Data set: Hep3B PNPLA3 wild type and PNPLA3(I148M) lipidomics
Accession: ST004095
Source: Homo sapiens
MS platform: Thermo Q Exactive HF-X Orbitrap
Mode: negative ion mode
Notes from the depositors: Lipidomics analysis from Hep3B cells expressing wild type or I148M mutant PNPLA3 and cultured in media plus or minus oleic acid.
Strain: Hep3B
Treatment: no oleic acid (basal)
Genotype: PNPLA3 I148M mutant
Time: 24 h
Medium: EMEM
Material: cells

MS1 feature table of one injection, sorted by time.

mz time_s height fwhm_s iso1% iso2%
534.356 364 1.3e5 8 27 -
214.405 368 3.7e4 11 - -
760.586 370 5.2e4 23 - -
736.585 372 9.6e4 29 - -
811.582 373 1.0e5 14 51 -
737.580 373 7.5e4 14 - -
214.402 373 3.7e4 10 - -
725.642 374 2.9e5 17 49 15
859.588 374 2.0e5 19 75 28
743.635 374 6.1e4 19 33 -
743.595 374 5.3e4 16 50 -
715.613 375 8.3e4 16 42 34
839.619 375 6.6e4 16 57 -
446.376 375 6.6e4 10 34 -
467.214 379 7.3e4 9 - -
581.207 379 5.3e4 10 42 23
407.247 385 6.3e4 9 26 -
521.240 385 4.5e4 8 30 -
327.290 386 3.7e4 7 - -
353.306 387 3.4e4 6 - -
214.402 388 3.6e4 14 - -
804.576 395 2.1e5 6 44 -
830.592 395 1.2e5 6 47 -
776.545 395 9.2e4 7 - -
802.561 395 6.1e4 6 - -
249.978 397 3.0e5 5 - -
222.878 397 1.7e5 16 - -
299.919 397 1.6e5 6 - -
232.931 397 1.2e5 7 - -
233.930 397 1.0e5 6 - -
220.877 397 1.0e5 18 - -
219.878 397 9.6e4 10 - -
207.931 397 7.7e4 4 - -
224.880 397 6.8e4 7 - -
362.875 397 5.8e4 6 - -
210.969 404 5.0e4 98 - -
212.964 404 4.5e4 97 - -
327.290 409 3.5e4 6 - -
494.362 412 7.2e4 12 34 -
582.414 413 5.6e4 13 33 -
